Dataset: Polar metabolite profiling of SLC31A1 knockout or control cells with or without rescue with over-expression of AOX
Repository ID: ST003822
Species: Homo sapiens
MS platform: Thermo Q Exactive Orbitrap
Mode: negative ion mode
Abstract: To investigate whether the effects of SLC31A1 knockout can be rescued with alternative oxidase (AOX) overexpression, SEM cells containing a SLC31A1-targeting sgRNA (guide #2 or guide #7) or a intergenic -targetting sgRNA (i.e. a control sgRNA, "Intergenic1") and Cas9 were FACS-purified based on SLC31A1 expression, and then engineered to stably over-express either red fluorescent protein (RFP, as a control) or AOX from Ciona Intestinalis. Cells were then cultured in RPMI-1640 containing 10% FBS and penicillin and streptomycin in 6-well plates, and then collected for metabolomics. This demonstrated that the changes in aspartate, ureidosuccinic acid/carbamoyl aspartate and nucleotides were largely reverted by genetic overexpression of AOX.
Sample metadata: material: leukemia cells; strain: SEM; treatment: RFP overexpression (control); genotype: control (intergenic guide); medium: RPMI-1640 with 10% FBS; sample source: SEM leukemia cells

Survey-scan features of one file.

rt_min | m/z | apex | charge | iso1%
13.52 | 273.025 | 2.4e5 | - | -
13.55 | 128.035 | 1.1e6 | - | -
13.60 | 121.041 | 7.7e4 | - | -
13.65 | 259.010 | 2.3e5 | - | -
13.65 | 445.063 | 1.2e5 | - | -
13.68 | 285.026 | 2.0e5 | - | -
13.68 | 393.032 | 1.3e5 | - | -
13.68 | 154.003 | 7.2e4 | - | -
13.76 | 395.048 | 9.2e4 | 1 | 19
13.81 | 128.035 | 9.5e5 | - | -
13.81 | 271.010 | 1.9e5 | - | -
13.83 | 359.063 | 1.1e5 | - | -
13.89 | 541.068 | 1.5e5 | - | -
13.96 | 229.977 | 1.1e5 | - | -
13.96 | 276.045 | 7.7e4 | 1 | 22
14.07 | 214.000 | 2.7e5 | - | -
14.07 | 174.108 | 1.7e5 | - | -
14.07 | 254.982 | 1.4e5 | - | -
14.07 | 235.079 | 8.4e4 | - | -
14.09 | 205.095 | 7.1e4 | - | -
14.12 | 131.083 | 7.1e5 | - | -
14.12 | 183.113 | 6.8e5 | - | -
14.12 | 178.060 | 1.5e5 | - | -
14.12 | 138.094 | 1.3e5 | - | -
14.12 | 369.199 | 8.6e4 | - | -
14.14 | 128.035 | 9.5e5 | - | -
14.14 | 99.009 | 6.6e5 | - | -
14.14 | 195.087 | 2.7e5 | - | -
14.14 | 170.010 | 9.7e4 | - | -
14.22 | 116.929 | 2.8e5 | - | -
14.40 | 417.069 | 1.4e5 | - | -
14.40 | 140.035 | 8.3e4 | - | -
14.45 | 507.064 | 1.0e5 | - | -
14.48 | 194.906 | 2.4e5 | - | -
14.48 | 237.125 | 1.1e5 | - | -
14.53 | 373.042 | 1.1e5 | - | -
14.61 | 213.982 | 3.4e5 | - | -
14.61 | 254.982 | 8.9e4 | - | -
14.63 | 168.984 | 7.5e4 | - | -
14.66 | 198.955 | 1.2e5 | - | -
14.69 | 378.989 | 7.0e4 | - | -
14.74 | 322.981 | 9.4e4 | - | -
14.74 | 366.971 | 7.6e4 | 1 | 20
14.76 | 128.035 | 8.3e5 | - | -
14.76 | 91.022 | 5.2e5 | - | -
14.76 | 96.970 | 5.0e5 | - | -
14.81 | 275.041 | 1.5e5 | 1 | 13
14.81 | 444.948 | 1.1e5 | - | -
14.82 | 127.004 | 5.2e5 | - | -
14.94 | 258.921 | 1.8e5 | - | -
15.02 | 503.049 | 1.2e5 | - | -
15.05 | 141.002 | 1.4e5 | - | -
15.05 | 228.999 | 1.1e5 | - | -
15.10 | 96.970 | 4.4e5 | - | -
15.15 | 80.965 | 6.2e5 | - | -
15.15 | 479.069 | 1.2e5 | - | -
15.20 | 127.004 | 5.6e5 | - | -
15.46 | 128.035 | 8.9e5 | - | -
15.46 | 96.970 | 4.4e5 | - | -
15.54 | 363.978 | 1.6e5 | - | -
15.54 | 135.945 | 9.0e4 | - | -
15.59 | 406.903 | 1.6e5 | - | -
15.70 | 128.036 | 9.2e5 | - | -
15.70 | 111.009 | 6.1e5 | - | -
15.70 | 127.004 | 5.3e5 | - | -
15.70 | 96.970 | 4.1e5 | - | -
15.70 | 381.988 | 1.1e5 | - | -
15.75 | 298.914 | 9.1e4 | - | -
15.95 | 96.970 | 4.0e5 | - | -
15.95 | 166.055 | 1.1e5 | - | -
16.01 | 91.022 | 4.3e5 | - | -
16.03 | 127.004 | 5.2e5 | - | -
16.06 | 172.958 | 7.0e5 | - | -
16.06 | 173.958 | 7.7e4 | - | -
16.08 | 232.925 | 1.2e5 | - | -
16.13 | 91.022 | 4.2e5 | - | -
16.21 | 154.948 | 2.9e5 | - | -
16.26 | 127.004 | 4.0e5 | - | -
16.29 | 96.970 | 3.6e5 | - | -
16.37 | 357.011 | 7.5e4 | - | -
16.50 | 91.022 | 4.2e5 | - | -
16.52 | 328.926 | 2.2e5 | - | -
16.52 | 314.887 | 9.3e4 | - | -
16.57 | 250.948 | 1.6e5 | - | -
16.60 | 127.004 | 4.6e5 | - | -
16.63 | 75.009 | 3.7e5 | - | -
16.65 | 88.004 | 2.9e5 | - | -
16.68 | 128.035 | 9.1e5 | - | -
16.70 | 127.004 | 4.9e5 | - | -
16.70 | 75.009 | 3.3e5 | - | -
16.78 | 128.036 | 8.5e5 | - | -
16.81 | 145.015 | 8.9e5 | - | -
17.09 | 99.009 | 5.4e5 | - | -
17.09 | 75.009 | 3.6e5 | - | -
17.09 | 88.004 | 2.9e5 | - | -
17.14 | 154.960 | 9.9e4 | - | -
17.27 | 128.036 | 8.0e5 | - | -
17.27 | 180.958 | 9.9e4 | - | -
17.27 | 365.994 | 9.6e4 | - | -
17.30 | 96.970 | 3.5e5 | - | -
17.33 | 172.971 | 1.2e5 | - | -
17.35 | 99.009 | 4.7e5 | - | -
17.38 | 128.035 | 8.9e5 | - | -
17.38 | 94.993 | 2.7e5 | - | -
17.40 | 254.919 | 1.1e5 | - | -
17.43 | 100.986 | 2.4e5 | - | -
17.43 | 204.914 | 9.5e4 | - | -
17.43 | 246.930 | 9.0e4 | - | -
17.46 | 310.878 | 7.8e4 | - | -
17.50 | 416.843 | 7.0e4 | - | -
17.51 | 350.871 | 8.0e4 | - | -
17.53 | 99.009 | 4.8e5 | - | -
17.53 | 110.025 | 2.7e5 | - | -
17.58 | 80.012 | 9.5e5 | - | -
17.58 | 145.014 | 6.8e5 | - | -
17.61 | 127.004 | 4.3e5 | - | -
17.61 | 767.754 | 1.1e5 | - | -
17.61 | 119.035 | 7.9e4 | - | -
17.61 | 852.721 | 7.7e4 | - | -
17.63 | 80.965 | 6.4e5 | - | -
17.63 | 200.958 | 9.0e4 | - | -
17.63 | 966.020 | 8.6e4 | - | -
17.66 | 75.009 | 3.8e5 | - | -
17.66 | 109.041 | 2.1e5 | - | -
17.66 | 860.388 | 1.1e5 | - | -
17.66 | 228.840 | 7.7e4 | - | -
17.68 | 127.004 | 3.5e5 | - | -
17.68 | 140.934 | 1.7e5 | - | -
17.71 | 873.384 | 2.2e5 | - | -
17.71 | 101.989 | 1.3e5 | - | -
17.71 | 838.399 | 1.2e5 | - | -
17.73 | 98.025 | 1.8e5 | - | -
17.73 | 79.865 | 1.8e5 | - | -
17.73 | 182.005 | 1.5e5 | - | -
17.75 | 315.902 | 7.2e4 | - | -
17.76 | 286.891 | 6.7e5 | - | -
17.76 | 162.953 | 6.0e5 | - | -
17.76 | 246.898 | 5.7e5 | - | -
17.76 | 288.888 | 2.4e5 | - | -
17.76 | 228.841 | 1.8e5 | - | -
17.76 | 182.989 | 1.7e5 | - | -
17.76 | 683.779 | 1.4e5 | - | -
17.76 | 840.764 | 1.4e5 | - | -
17.76 | 378.887 | 1.3e5 | - | -
17.76 | 244.906 | 1.2e5 | - | -
17.76 | 257.922 | 1.1e5 | - | -
17.76 | 645.293 | 1.1e5 | - | -
17.78 | 352.863 | 4.9e5 | - | -
17.78 | 392.856 | 4.5e5 | - | -
17.78 | 162.904 | 2.5e5 | - | -
17.78 | 498.819 | 1.9e5 | - | -
17.78 | 310.954 | 1.8e5 | - | -
17.78 | 73.978 | 1.4e5 | - | -
17.78 | 254.929 | 1.2e5 | - | -
17.78 | 478.857 | 1.0e5 | - | -
17.78 | 295.037 | 9.7e4 | - | -
17.78 | 246.981 | 7.9e4 | - | -
17.81 | 767.419 | 7.4e5 | - | -
17.81 | 180.926 | 6.8e5 | - | -
17.81 | 803.075 | 3.5e5 | - | -
17.81 | 182.923 | 3.0e5 | - | -
17.81 | 220.919 | 2.7e5 | - | -
17.81 | 228.838 | 2.2e5 | - | -
17.81 | 163.015 | 2.2e5 | - | -
17.81 | 116.963 | 1.9e5 | - | -
17.82 | 555.826 | 1.2e5 | - | -
17.83 | 226.018 | 1.5e6 | 1 | 13
17.83 | 227.948 | 1.2e6 | 1 | 14
17.83 | 312.915 | 1.2e6 | - | -
17.83 | 82.975 | 1.1e6 | - | -
17.83 | 402.872 | 1.1e6 | - | -
17.83 | 375.923 | 6.5e5 | - | -
17.83 | 162.954 | 5.7e5 | - | -
17.83 | 228.923 | 5.6e5 | - | -
17.83 | 147.963 | 5.4e5 | - | -
17.83 | 244.963 | 5.1e5 | - | -
17.83 | 845.231 | 4.9e5 | - | -
17.83 | 243.979 | 3.9e5 | - | -
17.83 | 560.819 | 3.4e5 | - | -
17.83 | 165.974 | 3.2e5 | - | -
17.83 | 458.827 | 2.9e5 | - | -
17.83 | 188.949 | 2.8e5 | - | -
17.83 | 335.398 | 2.7e5 | - | -
17.83 | 248.895 | 2.4e5 | - | -
17.83 | 230.948 | 2.3e5 | - | -
17.83 | 648.121 | 2.2e5 | - | -
17.83 | 813.741 | 2.1e5 | - | -
17.83 | 84.991 | 2.0e5 | - | -
17.83 | 483.875 | 1.5e5 | - | -
17.83 | 394.853 | 1.3e5 | - | -
17.83 | 85.752 | 1.3e5 | - | -
17.83 | 334.733 | 1.3e5 | - | -
17.83 | 460.826 | 1.1e5 | - | -
17.83 | 284.958 | 8.8e4 | - | -
17.85 | 441.865 | 1.3e6 | - | -
17.85 | 336.901 | 1.0e6 | - | -
17.85 | 666.283 | 7.2e5 | - | -
17.85 | 334.939 | 3.1e5 | - | -
17.85 | 646.792 | 2.0e5 | - | -
17.85 | 600.817 | 1.4e5 | - | -
17.85 | 440.924 | 1.4e5 | - | -
17.85 | 268.955 | 1.1e5 | - | -
17.85 | 613.803 | 1.4e6 | - | -
17.85 | 272.922 | 1.2e6 | - | -
17.85 | 164.978 | 1.1e6 | - | -
17.85 | 171.961 | 8.2e5 | - | -
17.85 | 838.064 | 6.8e5 | - | -
17.85 | 343.897 | 6.8e5 | - | -
17.85 | 124.002 | 6.7e5 | - | -
17.85 | 163.994 | 6.3e5 | - | -
17.85 | 190.944 | 5.2e5 | - | -
17.85 | 895.374 | 4.9e5 | - | -
17.85 | 878.216 | 4.8e5 | 2 | 56
17.85 | 508.837 | 4.7e5 | - | -
17.85 | 134.973 | 3.6e5 | - | -
17.85 | 79.865 | 3.4e5 | - | -
17.85 | 692.786 | 3.2e5 | - | -
17.85 | 812.749 | 2.7e5 | - | -
17.85 | 574.822 | 2.6e5 | - | -
17.85 | 527.330 | 2.1e5 | - | -
17.85 | 832.745 | 2.0e5 | - | -
17.85 | 417.903 | 2.0e5 | - | -
17.85 | 751.261 | 1.8e5 | - | -
17.85 | 641.779 | 1.4e5 | - | -
17.85 | 87.974 | 1.4e5 | - | -
17.87 | 683.444 | 7.4e5 | - | -
17.87 | 580.314 | 3.2e5 | - | -
17.87 | 257.922 | 1.5e5 | - | -
17.87 | 590.816 | 1.2e5 | - | -
17.88 | 758.760 | 1.7e6 | - | -
17.88 | 140.978 | 1.6e6 | - | -
17.88 | 230.936 | 1.5e6 | - | -
17.88 | 184.968 | 1.4e6 | - | -
17.88 | 206.950 | 1.4e6 | - | -
17.88 | 864.725 | 9.5e5 | - | -
17.88 | 983.679 | 8.1e5 | - | -
17.88 | 686.282 | 8.0e5 | - | -
17.88 | 442.866 | 7.9e5 | - | -
17.88 | 228.920 | 6.0e5 | - | -
17.88 | 825.231 | 5.7e5 | - | -
17.88 | 653.799 | 5.6e5 | - | -
17.88 | 123.971 | 4.8e5 | - | -
17.88 | 696.775 | 3.8e5 | - | -
17.88 | 315.402 | 3.5e5 | - | -
17.88 | 124.972 | 3.2e5 | - | -
17.88 | 898.211 | 2.7e5 | - | -
17.88 | 860.388 | 2.7e5 | - | -
17.88 | 944.029 | 2.5e5 | - | -
17.88 | 103.414 | 2.4e5 | - | -
17.88 | 76.200 | 2.1e5 | - | -
17.88 | 138.999 | 2.0e5 | - | -
17.88 | 402.373 | 1.8e5 | - | -
17.88 | 375.871 | 1.5e5 | - | -
17.88 | 586.820 | 1.4e5 | - | -
17.88 | 72.535 | 1.3e5 | - | -
17.88 | 100.219 | 1.3e5 | - | -
17.90 | 666.784 | 5.8e5 | - | -
17.90 | 698.278 | 2.2e5 | - | -
17.90 | 228.956 | 2.1e5 | - | -
17.90 | 694.805 | 1.7e5 | - | -
17.90 | 908.713 | 1.6e6 | - | -
17.90 | 190.955 | 1.3e6 | - | -
17.90 | 465.856 | 1.2e6 | - | -
17.90 | 480.853 | 1.1e6 | - | -
17.90 | 719.267 | 1.1e6 | - | -
17.90 | 296.920 | 1.0e6 | - | -
17.90 | 633.298 | 8.2e5 | - | -
17.90 | 860.054 | 7.8e5 | - | -
17.90 | 792.246 | 7.5e5 | - | -
17.90 | 560.318 | 7.5e5 | - | -
17.90 | 269.928 | 6.8e5 | - | -
17.90 | 772.251 | 6.7e5 | - | -
17.90 | 873.385 | 6.1e5 | - | -
17.90 | 402.885 | 5.9e5 | - | -
17.90 | 91.639 | 4.9e5 | - | -
17.90 | 270.929 | 4.6e5 | - | -
17.90 | 505.849 | 4.4e5 | - | -
17.90 | 334.918 | 4.4e5 | - | -
17.90 | 334.876 | 4.3e5 | - | -
17.90 | 739.763 | 4.3e5 | - | -
17.90 | 759.767 | 4.3e5 | - | -
17.90 | 150.963 | 4.0e5 | - | -
17.90 | 932.700 | 3.9e5 | - | -
17.90 | 99.006 | 3.4e5 | - | -
17.90 | 860.721 | 3.2e5 | - | -
17.90 | 628.831 | 3.0e5 | - | -
17.90 | 489.854 | 2.9e5 | - | -
17.90 | 454.352 | 2.7e5 | - | -
17.90 | 73.978 | 2.5e5 | - | -
17.90 | 270.961 | 2.4e5 | - | -
17.90 | 760.760 | 2.3e5 | - | -
17.90 | 228.917 | 2.0e5 | - | -
17.90 | 684.112 | 2.0e5 | - | -
17.90 | 268.939 | 2.0e5 | - | -
17.90 | 383.890 | 1.9e5 | - | -
17.90 | 420.865 | 1.6e5 | - | -
17.90 | 441.895 | 1.2e5 | - | -
17.90 | 740.265 | 1.2e5 | - | -
17.90 | 83.726 | 1.2e5 | - | -
17.90 | 283.264 | 1.0e5 | - | -
17.90 | 540.820 | 9.9e4 | - | -
17.92 | 661.452 | 1.0e5 | - | -
17.93 | 897.710 | 1.4e6 | - | -
17.93 | 614.805 | 5.3e5 | - | -
17.93 | 826.736 | 5.1e5 | - | -
17.93 | 792.747 | 4.9e5 | - | -
17.93 | 706.785 | 4.7e5 | - | -
17.93 | 185.976 | 4.2e5 | - | -
17.93 | 156.955 | 3.6e5 | - | -
17.93 | 720.770 | 3.2e5 | - | -
17.93 | 838.399 | 2.8e5 | - | -
17.93 | 354.860 | 2.1e5 | - | -
17.93 | 82.087 | 1.8e5 | - | -
17.93 | 91.638 | 1.8e5 | - | -
17.93 | 412.887 | 1.2e5 | - | -
17.93 | 351.963 | 8.8e4 | - | -
17.95 | 526.829 | 9.6e5 | 1 | 12
17.95 | 468.856 | 5.0e5 | - | -
17.95 | 378.886 | 1.9e5 | - | -
17.95 | 363.887 | 1.4e5 | - | -
17.95 | 335.931 | 1.2e5 | - | -
17.95 | 399.885 | 1.7e6 | - | -
17.95 | 482.872 | 1.4e6 | - | -
17.95 | 789.409 | 1.3e6 | - | -
17.95 | 163.964 | 1.3e6 | - | -
17.95 | 256.927 | 1.1e6 | - | -
17.95 | 802.743 | 1.1e6 | - | -
17.95 | 613.302 | 9.4e5 | - | -
17.95 | 754.089 | 9.4e5 | - | -
17.95 | 362.892 | 9.1e5 | - | -
17.95 | 950.694 | 9.0e5 | - | -
17.95 | 522.864 | 7.9e5 | - | -
17.95 | 732.095 | 7.3e5 | - | -
17.95 | 970.689 | 6.3e5 | - | -
17.95 | 931.698 | 6.2e5 | - | -
17.95 | 588.837 | 5.9e5 | - | -
17.95 | 739.262 | 5.7e5 | - | -
17.95 | 686.782 | 5.5e5 | - | -
17.95 | 726.781 | 5.0e5 | - | -
17.95 | 673.800 | 4.3e5 | - | -
17.95 | 481.888 | 4.1e5 | - | -
17.95 | 772.752 | 4.1e5 | - | -
17.95 | 754.423 | 4.0e5 | - | -
17.95 | 779.765 | 3.8e5 | - | -
17.95 | 449.862 | 3.7e5 | - | -
17.95 | 567.832 | 3.3e5 | - | -
17.95 | 163.016 | 3.3e5 | - | -
17.95 | 645.293 | 3.1e5 | - | -
17.95 | 718.273 | 2.8e5 | - | -
17.95 | 225.969 | 2.8e5 | - | -
17.95 | 898.712 | 2.8e5 | - | -
17.95 | 188.930 | 2.7e5 | - | -
17.95 | 297.915 | 2.5e5 | - | -
17.95 | 909.716 | 2.5e5 | - | -
17.95 | 168.962 | 2.3e5 | - | -
17.95 | 172.958 | 2.0e5 | - | -
17.95 | 984.180 | 1.9e5 | - | -
17.95 | 377.910 | 1.7e5 | - | -
17.95 | 683.779 | 1.5e5 | - | -
17.95 | 130.051 | 1.5e5 | - | -
17.95 | 306.922 | 1.4e5 | - | -
17.95 | 401.083 | 1.4e5 | - | -
17.95 | 387.879 | 1.4e5 | - | -
17.95 | 403.879 | 1.4e5 | - | -
17.95 | 123.004 | 1.4e5 | - | -
17.95 | 189.009 | 1.3e5 | - | -
17.95 | 242.946 | 1.1e5 | - | -
17.95 | 369.386 | 7.3e4 | - | -
17.97 | 571.822 | 2.5e5 | - | -
17.97 | 294.877 | 1.5e5 | - | -
17.97 | 466.859 | 9.6e4 | - | -
17.98 | 277.925 | 1.3e6 | - | -
17.98 | 164.964 | 9.2e5 | - | -
17.98 | 719.768 | 7.5e5 | - | -
17.98 | 484.851 | 7.0e5 | - | -
17.98 | 548.829 | 4.8e5 | - | -
17.98 | 237.932 | 4.6e5 | - | -
17.98 | 789.744 | 4.2e5 | - | -
17.98 | 620.816 | 3.4e5 | - | -
17.98 | 865.733 | 3.2e5 | - | -
17.98 | 951.196 | 2.5e5 | - | -
17.98 | 96.977 | 2.0e5 | - | -
17.98 | 100.002 | 1.8e5 | - | -
17.98 | 305.920 | 1.4e5 | - | -
17.98 | 587.853 | 1.1e5 | - | -
17.98 | 608.792 | 1.0e5 | - | -
18.00 | 633.799 | 3.9e5 | - | -
18.00 | 400.814 | 2.8e5 | - | -
18.00 | 334.855 | 2.5e5 | - | -
18.00 | 400.912 | 2.1e5 | - | -
18.00 | 228.909 | 2.0e5 | - | -
18.00 | 294.860 | 8.0e4 | - | -
18.00 | 654.791 | 6.0e5 | - | -
18.00 | 295.406 | 5.5e5 | - | -
18.00 | 707.774 | 2.2e5 | - | -
18.00 | 81.991 | 1.6e5 | - | -
18.00 | 85.030 | 1.3e5 | - | -
18.00 | 81.015 | 1.0e5 | - | -
18.00 | 667.287 | 9.2e4 | - | -
18.00 | 417.863 | 7.9e4 | - | -
